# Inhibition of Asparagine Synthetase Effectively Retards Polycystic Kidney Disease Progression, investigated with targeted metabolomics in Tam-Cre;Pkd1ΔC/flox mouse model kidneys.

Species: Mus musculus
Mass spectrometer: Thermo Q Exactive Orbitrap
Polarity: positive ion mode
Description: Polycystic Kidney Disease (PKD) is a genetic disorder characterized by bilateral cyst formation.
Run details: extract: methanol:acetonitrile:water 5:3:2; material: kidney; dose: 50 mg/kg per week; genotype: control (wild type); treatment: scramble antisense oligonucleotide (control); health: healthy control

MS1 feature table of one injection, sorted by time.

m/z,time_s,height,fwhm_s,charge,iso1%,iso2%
118.084,41,2.0e5,2,-,-,-
248.149,41,1.8e6,1,-,-,-
303.071,41,1.8e6,1,-,-,-
215.139,41,1.6e6,1,-,-,-
217.155,41,1.5e6,1,-,-,-
231.170,41,1.4e6,1,-,-,-
123.055,41,1.3e6,1,-,-,-
162.076,41,1.3e6,2,-,-,-
215.048,41,1.3e6,1,-,-,-
133.032,41,1.2e6,1,-,-,-
261.144,41,1.1e6,1,-,-,-
304.150,41,1.1e6,1,-,-,-
269.088,41,1.1e6,1,-,-,-
192.032,41,1.0e6,1,-,-,-
276.144,41,1.0e6,1,-,-,-
133.061,41,9.9e5,1,-,-,-
365.192,41,9.9e5,1,2,31,-
305.128,41,9.2e5,1,-,-,-
136.076,41,9.1e5,1,-,-,-
281.149,41,8.7e5,1,-,-,-
245.186,41,8.5e5,1,-,-,-
186.112,41,8.5e5,2,-,-,-
349.054,41,8.3e5,5,-,-,-
154.060,41,8.2e5,2,-,-,-
213.123,41,7.6e5,2,-,-,-
234.145,41,7.6e5,1,-,-,-
208.064,41,7.4e5,1,-,-,-
186.076,41,7.2e5,1,-,-,-
221.092,41,7.1e5,1,-,-,-
152.071,41,7.1e5,1,-,-,-
153.041,41,7.0e5,1,-,-,-
139.050,41,6.9e5,1,-,-,-
318.191,41,6.8e5,1,-,-,-
222.079,41,6.6e5,1,-,-,-
285.155,41,6.6e5,1,-,-,-
188.103,41,6.6e5,1,-,-,-
257.161,41,6.5e5,1,-,-,-
664.324,41,6.3e5,1,2,61,-
313.139,41,6.2e5,1,-,-,-
414.726,41,6.2e5,1,-,-,-
290.159,41,6.1e5,1,-,-,-
190.107,41,6.1e5,1,-,-,-
469.105,41,6.1e5,1,-,-,-
189.087,41,6.0e5,1,-,-,-
148.043,41,6.0e5,1,-,-,-
201.087,41,5.8e5,1,-,-,-
169.061,41,5.7e5,2,-,-,-
104.053,41,5.6e5,1,-,-,-
169.036,41,5.6e5,1,-,-,-
176.092,41,5.5e5,1,-,-,-
174.076,41,5.4e5,2,-,-,-
318.166,41,5.1e5,1,-,-,-
399.229,41,4.9e5,1,-,-,-
188.092,41,4.9e5,1,-,-,-
279.091,41,4.8e5,1,-,-,-
284.099,41,4.8e5,1,-,-,-
147.044,41,4.6e5,1,-,-,-
190.082,41,4.6e5,1,-,-,-
528.787,41,4.6e5,1,-,-,-
114.055,41,4.4e5,2,-,-,-
115.050,41,4.4e5,1,-,-,-
209.056,41,4.3e5,1,-,-,-
154.050,41,4.3e5,1,-,-,-
364.708,41,4.3e5,1,-,-,-
485.917,41,4.2e5,1,3,88,-
427.722,41,4.1e5,1,-,-,-
275.160,41,4.0e5,2,-,-,-
172.097,41,3.9e5,2,-,-,-
231.134,41,3.8e5,1,-,-,-
364.065,41,3.8e5,5,-,-,-
242.138,41,3.8e5,1,-,-,-
134.081,41,3.7e5,3,-,-,-
155.045,41,3.7e5,1,-,-,-
352.190,41,3.7e5,1,-,-,-
238.074,41,3.6e5,1,-,-,-
262.038,41,3.6e5,1,-,-,-
162.058,41,3.5e5,1,-,-,-
230.990,41,3.5e5,1,-,-,-
158.081,41,3.4e5,2,-,-,-
247.092,41,3.3e5,1,-,-,-
655.170,41,3.3e5,1,-,-,-
359.192,41,3.3e5,1,-,-,-
142.086,41,3.2e5,1,-,-,-
118.089,41,3.2e5,2,-,-,-
319.066,41,3.1e5,1,-,-,-
325.053,41,3.0e5,1,-,-,-
252.090,41,2.9e5,1,-,-,-
376.208,41,2.8e5,1,-,-,-
223.634,41,2.8e5,1,-,-,-
181.053,41,2.7e5,1,-,-,-
278.572,41,2.7e5,1,-,-,-
246.091,41,2.6e5,2,-,-,-
590.790,41,2.6e5,1,-,-,-
127.039,41,2.5e5,8,-,-,-
362.156,41,2.4e5,1,-,-,-
403.219,41,2.3e5,1,-,-,-
265.155,41,2.3e5,4,-,-,-
261.058,41,2.3e5,1,-,-,-
283.129,41,2.2e5,1,-,-,-
156.065,41,2.1e5,1,-,-,-
149.060,41,2.1e5,1,-,-,-
251.139,41,2.1e5,2,-,-,-
294.100,41,2.0e5,1,-,-,-
501.121,41,2.0e5,2,-,-,-
128.071,41,1.9e5,2,-,-,-
217.105,42,8.4e5,1,-,-,-
227.103,42,5.8e5,1,-,-,-
141.959,42,5.1e5,1,-,-,-
195.123,42,4.7e5,2,-,-,-
99.512,42,3.8e5,1,-,-,-
76.076,42,1.4e6,2,-,-,-
90.055,42,7.6e5,2,-,-,-
261.131,42,7.3e5,2,-,-,-
182.985,42,6.1e5,1,-,-,-
160.964,42,3.3e5,2,-,-,-
239.149,42,2.9e5,3,-,-,-
100.510,42,2.1e5,1,-,-,-
305.087,42,1.7e5,2,-,-,-
186.054,42,1.4e5,2,-,-,-
148.004,42,4.9e5,2,-,-,-
172.977,42,4.8e5,1,-,-,-
206.055,42,1.9e5,2,-,-,-
176.067,42,1.6e5,1,-,-,-
284.080,42,9.6e4,1,-,-,-
129.055,42,8.5e4,3,-,-,-
163.116,42,8.1e4,2,-,-,-
296.066,42,7.6e4,1,-,-,-
249.156,42,6.3e5,1,-,-,-
288.075,42,2.6e5,2,-,-,-
195.003,42,1.8e5,4,-,-,-
348.090,42,1.5e5,3,-,-,-
128.018,42,1.2e5,2,-,-,-
220.968,42,1.2e5,1,-,-,-
370.052,42,1.2e5,2,-,-,-
391.027,42,8.5e4,4,-,-,-
265.112,42,7.3e4,2,-,-,-
173.021,43,8.0e5,4,-,-,-
100.076,43,6.1e5,63,-,-,-
235.165,43,2.2e5,2,-,-,-
227.079,43,9.6e4,1,-,-,-
206.066,43,8.0e4,5,-,-,-
248.947,43,7.5e4,3,-,-,-
273.192,43,7.4e4,4,-,-,-
246.170,43,6.4e5,4,-,-,-
191.962,43,2.1e5,4,-,-,-
375.053,43,2.0e5,5,-,-,-
196.060,43,1.2e5,5,-,-,-
169.061,43,1.8e5,5,-,-,-
325.043,43,1.6e5,5,-,-,-
560.079,43,1.6e5,2,-,-,-
353.071,43,1.5e5,4,-,-,-
113.000,43,1.4e5,5,-,-,-
177.039,44,4.3e5,4,-,-,-
168.032,44,9.6e4,4,-,-,-
470.150,44,8.4e4,3,-,-,-
305.157,44,1.9e5,4,-,-,-
426.063,44,1.8e5,4,-,-,-
372.545,44,1.5e5,3,2,26,-
283.175,44,1.4e5,5,-,-,-
130.159,44,1.1e5,3,-,-,-
208.027,44,9.4e4,4,-,-,-
467.164,44,7.4e4,5,-,-,-
370.098,45,1.2e5,4,-,-,-
210.135,45,9.8e4,3,-,-,-
146.045,45,7.7e4,4,-,-,-
226.038,45,2.9e5,4,-,-,-
229.907,45,7.5e4,6,-,-,-
74.096,46,2.7e5,19,-,-,-
153.041,46,1.9e5,3,-,-,-
218.113,46,1.2e5,3,-,-,-
126.055,46,7.6e4,13,-,-,-
206.045,46,2.1e5,4,-,-,-
208.064,46,1.4e5,3,-,-,-
206.102,46,8.1e4,2,-,-,-
217.118,46,1.4e5,3,-,-,-
176.055,46,9.3e4,2,-,-,-
284.134,46,7.5e4,2,-,-,-
172.956,46,1.6e6,6,1,4,33
89.507,46,1.1e6,2,-,-,-
236.998,46,3.6e5,3,-,-,-
448.290,46,3.4e5,3,1,24,-
230.990,46,2.6e5,4,-,-,-
216.020,46,2.5e5,3,1,16,-
215.048,46,1.9e5,3,-,-,-
252.972,46,1.1e5,3,-,-,-
281.922,46,9.8e4,4,-,-,-
429.025,46,9.1e4,2,-,-,-
133.927,46,8.6e4,6,-,-,-
151.937,46,7.3e4,5,-,-,-
149.940,47,2.0e5,5,-,-,-
113.071,47,1.2e5,11,-,-,-
170.961,47,1.1e5,5,-,-,-
304.912,47,7.5e4,3,-,-,-
110.020,47,1.5e6,1,-,-,-
131.930,47,2.7e5,6,-,-,-
234.957,47,1.0e5,3,-,-,-
193.930,48,1.5e5,3,-,-,-
74.060,48,3.6e5,4,-,-,-
127.979,48,3.0e5,4,-,-,-
108.015,48,1.6e5,4,-,-,-
88.076,48,1.6e5,5,-,-,-
99.010,48,1.1e5,3,-,-,-
168.983,48,1.1e5,5,-,-,-
105.520,48,2.7e5,5,-,-,-
145.990,48,1.4e5,4,-,-,-
169.006,48,8.3e4,4,-,-,-
428.037,49,4.6e5,6,1,14,-
261.491,49,1.0e5,4,-,-,-
106.520,49,7.3e4,3,-,-,-
110.522,49,1.8e5,6,-,-,-
201.991,49,7.5e4,4,-,-,-
182.029,49,1.3e5,4,-,-,-
185.983,50,1.4e5,55,-,-,-
183.988,50,7.3e4,6,-,-,-
137.988,50,1.3e5,16,-,-,-
99.512,51,1.4e6,5,-,-,-
205.126,51,1.2e5,3,-,-,-
140.996,51,7.8e4,15,-,-,-
608.089,51,3.6e5,9,-,-,-
189.087,51,1.4e5,4,-,-,-
230.982,51,9.9e4,5,-,-,-
211.069,51,8.1e4,2,-,-,-
169.036,52,2.6e5,2,-,-,-
405.009,52,1.5e5,9,-,-,-
184.059,52,9.2e4,3,-,-,-
278.572,52,8.6e4,1,-,-,-
308.091,52,1.1e6,2,1,10,4
124.039,52,1.2e5,74,-,-,-
140.987,52,1.1e5,5,-,-,-
224.128,52,1.0e5,6,-,-,-
190.119,52,7.6e4,3,-,-,-
166.053,52,1.8e6,2,1,5,5
148.043,52,9.1e5,2,1,5,-
166.072,52,3.3e5,2,-,-,-
133.032,52,2.4e5,1,-,-,-
113.035,52,1.7e5,2,-,-,-
291.951,52,9.2e4,4,-,-,-
200.092,52,7.8e4,2,-,-,-
255.061,52,7.4e4,2,-,-,-
438.981,52,1.8e6,1,1,14,23
137.046,52,1.5e6,2,-,-,-
210.061,52,1.4e6,1,1,5,-
437.973,52,1.2e6,2,-,-,-
242.982,52,1.1e6,4,1,7,-
229.155,52,1.1e6,2,1,10,-
271.140,52,1.0e6,1,1,12,-
86.097,52,8.2e5,1,-,-,-
129.018,52,6.5e5,2,-,-,-
426.063,52,5.0e5,2,1,15,-
147.029,52,4.1e5,1,-,-,-
160.133,52,3.9e5,1,-,-,-
175.024,52,3.9e5,1,-,-,-
230.990,52,3.7e5,2,-,-,-
335.977,52,3.6e5,2,-,-,-
212.008,52,3.6e5,1,-,-,-
305.128,52,3.2e5,1,-,-,-
308.081,52,2.8e5,2,2,23,-
157.013,52,2.7e5,3,-,-,-
193.034,52,2.7e5,2,-,-,-
409.019,52,2.6e5,1,-,-,-
345.093,52,2.4e5,1,-,-,-
290.135,52,2.3e5,1,-,-,-
308.021,52,2.3e5,1,-,-,-
308.515,52,2.3e5,1,-,-,-
188.092,52,2.2e5,2,-,-,-
186.112,52,2.2e5,2,-,-,-
285.985,52,2.0e5,2,-,-,-
290.978,52,1.8e5,2,-,-,-
291.976,52,1.8e5,3,-,-,-
220.129,52,1.7e5,2,-,-,-
160.060,52,1.7e5,2,-,-,-
233.113,52,1.7e5,2,-,-,-
143.034,52,1.7e5,63,-,-,-
145.513,52,1.7e5,2,-,-,-
139.003,52,1.6e5,3,-,-,-
248.149,52,1.6e5,2,-,-,-
219.966,52,1.5e5,3,-,-,-
442.976,52,1.5e5,1,-,-,-
613.159,52,1.5e5,1,-,-,-
393.983,52,1.5e5,2,-,-,-
213.123,52,1.4e5,2,-,-,-
407.043,52,1.4e5,1,-,-,-
238.074,52,1.3e5,2,-,-,-
168.065,52,1.3e5,2,-,-,-
436.985,52,1.2e5,1,-,-,-
318.120,52,1.2e5,1,-,-,-
294.118,52,1.2e5,1,-,-,-
247.129,52,1.2e5,2,-,-,-
233.982,52,1.1e5,2,-,-,-
228.098,52,1.1e5,1,-,-,-
374.108,52,1.1e5,1,-,-,-
371.604,52,1.1e5,2,-,-,-
469.106,52,1.0e5,2,-,-,-
183.051,52,1.0e5,1,-,-,-
206.102,52,1.0e5,2,-,-,-
328.983,52,9.7e4,2,-,-,-
262.128,52,9.6e4,2,-,-,-
198.037,52,9.6e4,2,-,-,-
496.166,52,9.5e4,1,-,-,-
244.075,52,9.4e4,1,-,-,-
157.021,52,9.3e4,2,-,-,-
338.181,52,8.8e4,1,-,-,-
435.977,52,8.7e4,1,-,-,-
407.031,52,8.5e4,1,-,-,-
292.959,52,8.2e4,2,-,-,-
441.978,52,7.9e4,1,-,-,-
246.953,52,7.5e4,2,-,-,-
291.082,52,7.4e4,1,-,-,-
245.186,52,7.3e4,2,-,-,-
250.038,53,1.2e6,1,1,7,-
267.134,53,1.2e6,2,1,13,-
130.050,53,1.2e6,2,1,5,-
153.041,53,1.0e6,1,-,-,-
160.108,53,6.1e5,1,-,-,-
114.055,53,5.1e5,2,-,-,-
208.064,53,4.9e5,2,-,-,-
136.076,53,4.6e5,2,-,-,-
285.102,53,4.0e5,2,-,-,-
218.114,53,3.4e5,1,-,-,-
158.118,53,3.4e5,1,-,-,-
162.076,53,2.9e5,2,-,-,-
201.087,53,2.9e5,1,-,-,-
333.570,53,2.8e5,1,2,27,-
353.134,53,2.5e5,2,-,-,-
176.055,53,2.5e5,2,-,-,-
139.050,53,2.4e5,2,-,-,-
241.155,53,2.4e5,2,-,-,-
147.044,53,2.1e5,2,-,-,-
250.074,53,2.0e5,2,-,-,-
174.124,53,1.9e5,2,-,-,-
206.048,53,1.7e5,1,-,-,-
297.144,53,1.6e5,2,-,-,-
344.134,53,1.5e5,1,-,-,-
224.059,53,1.5e5,2,-,-,-
261.144,53,1.3e5,2,-,-,-
319.066,53,1.3e5,2,-,-,-
219.134,53,1.3e5,2,-,-,-
158.045,53,1.2e5,1,-,-,-
408.053,53,1.1e5,1,-,-,-
152.071,53,1.1e5,2,-,-,-
284.099,53,1.0e5,2,-,-,-
167.074,53,1.0e5,2,-,-,-
170.081,53,1.0e5,2,-,-,-
242.138,53,9.7e4,1,-,-,-
666.132,53,9.5e4,1,-,-,-
159.076,53,9.2e4,2,-,-,-
262.998,53,9.1e4,3,-,-,-
289.151,53,9.0e4,1,-,-,-
501.122,53,8.6e4,1,-,-,-
233.150,53,8.4e4,2,-,-,-
277.085,53,8.1e4,2,-,-,-
119.049,53,7.8e4,1,-,-,-
154.518,53,7.5e4,3,-,-,-
305.967,53,7.3e4,2,-,-,-
269.088,53,2.6e5,3,-,-,-
174.076,53,1.8e5,2,-,-,-
180.052,53,8.7e4,2,-,-,-
168.029,53,8.1e4,3,-,-,-
190.071,53,3.7e5,2,-,-,-
229.118,53,1.9e5,2,-,-,-
176.092,53,1.8e5,4,-,-,-
212.053,53,1.6e5,2,-,-,-
203.103,53,1.2e5,3,-,-,-
195.032,53,1.2e5,2,-,-,-
261.058,53,1.1e5,10,-,-,-
172.060,53,9.1e4,4,-,-,-
181.053,53,9.0e4,2,-,-,-
264.054,53,9.0e4,5,-,-,-
90.008,54,1.7e5,7,-,-,-
294.155,54,9.8e4,10,-,-,-
144.982,54,9.0e4,13,-,-,-
170.045,55,1.8e5,10,-,-,-
188.055,55,2.2e5,9,-,-,-
186.993,55,1.3e5,56,-,-,-
214.004,55,1.2e5,13,-,-,-
534.327,55,1.1e5,10,1,27,-
133.099,55,8.0e4,2,-,-,-
190.988,56,2.1e5,9,-,-,-
154.050,56,1.4e5,4,-,-,-
133.099,56,8.8e4,4,-,-,-
126.972,56,1.9e5,11,-,-,-
170.982,56,1.1e5,9,-,-,-
168.013,56,7.3e4,7,-,-,-
110.522,56,1.4e5,6,-,-,-
213.980,56,9.9e4,8,-,-,-
142.966,57,1.0e5,7,-,-,-
176.038,57,1.7e5,11,-,-,-
99.056,58,8.0e4,50,-,-,-
99.513,59,1.5e6,2,-,-,-
225.980,59,1.2e5,9,-,-,-
338.203,59,8.5e4,2,-,-,-
262.038,60,2.2e5,3,-,-,-
222.079,60,7.2e4,2,-,-,-
210.037,61,9.7e4,9,-,-,-
275.110,61,7.4e4,9,-,-,-
302.172,62,4.3e5,1,2,23,-
301.666,62,1.2e5,2,-,-,-
464.081,62,1.1e5,3,-,-,-
392.872,62,1.2e5,1,3,66,-
612.128,62,8.0e5,4,1,26,8
